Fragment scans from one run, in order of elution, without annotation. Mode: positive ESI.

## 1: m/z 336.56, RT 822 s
MZ	126.25	130.80	173.18	204.78	211.91	222.00	222.07	223.77	234.49	258.48	258.89	260.49	270.48	273.46	273.98	276.46	276.89	278.43	292.42	294.44	294.48	295.45	296.43	304.07	312.42	312.48	318.81	330.69
RA	37	37	31	24	28	21	24	83	46	54	13	35	40	32	31	100	14	38	41	53	42	62	34	42	31	33	25	28

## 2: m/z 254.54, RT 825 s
MZ	46.64	75.99	99.83	104.80	104.99	129.35	130.83	144.73	145.67	164.00	164.66	170.69	173.82	174.70	180.63	198.61	211.78	216.60	234.58	235.56	251.57	252.55
RA	41	48	62	46	16	50	44	44	41	43	51	40	36	44	44	70	30	52	69	42	49	100

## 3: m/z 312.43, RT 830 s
MZ	94.93	127.86	148.82	159.77	204.59	209.53	215.12	222.34	224.54	228.53	242.52	246.53	252.50	258.48	258.52	262.46	265.10	267.47	276.34	276.46	291.44	294.44	309.38
RA	27	29	32	39	41	40	51	49	44	42	40	38	38	74	75	50	26	44	39	65	42	100	37

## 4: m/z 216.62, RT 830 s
MZ	51.89	93.54	97.84	113.83	132.79	140.73	145.81	157.67	161.72	164.66	167.15	169.67	171.65	174.66	174.71	185.62	212.62
RA	41	35	100	49	42	37	42	35	37	44	19	41	39	43	56	39	52

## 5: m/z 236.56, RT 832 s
MZ	79.63	90.58	120.17	138.74	147.68	148.69	150.72	169.14	172.64	177.63	179.76	184.42	184.65	198.61	201.60	206.99	216.58	217.06	234.58
RA	56	54	62	59	66	54	51	39	56	51	53	74	54	85	62	38	79	22	100

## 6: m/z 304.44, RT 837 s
MZ	101.93	130.79	134.84	138.11	149.19	163.94	177.12	180.57	180.65	191.64	202.62	203.61	209.18	212.58	216.17	216.60	225.60	229.01	239.56	242.52	245.50	247.31	247.50	252.03	252.05	256.49	260.50	263.48
RA	39	44	45	30	55	16	15	48	47	45	48	42	30	47	32	38	45	41	47	52	100	25	42	49	17	39	55	77

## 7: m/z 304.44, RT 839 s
MZ	57.94	75.60	146.70	172.68	181.89	194.64	222.54	227.51	228.52	235.51	235.53	237.50	251.51	254.50	255.48	257.64	263.48	264.48	282.92	286.84
RA	15	42	50	47	39	58	63	38	85	45	56	73	45	47	36	37	100	40	14	17

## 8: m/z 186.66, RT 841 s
MZ	82.41	88.81	106.79	116.28	116.78	120.76	123.04	124.77	133.77	133.82	134.72	139.11	142.24	142.76	144.25	146.04	147.84	148.22	163.70	166.69	173.19	176.69
RA	34	37	35	36	34	38	26	44	100	46	33	24	44	59	38	8	9	37	35	63	40	37

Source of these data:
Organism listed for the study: Bryozoans and Tunicates
MS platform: maXis
Preparation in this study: Extracted with ethyl acetate and methanol; UPLC-MS/MS on a Bruker maXis qTOF.
Study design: Benthic interaction samples (mostly bryozoans and tunicates) were collected from ARMS plates in Moorea.
Extract: ethyl acetate and methanol
Method: UPLC-MS/MS qTOF maXis
Setting: ARMS plates, Moorea, Pacific Ocean
Study: Moorea Interactions 2014 UPLC-MS/MS qTOF Maxis
Tags: Test complete submission
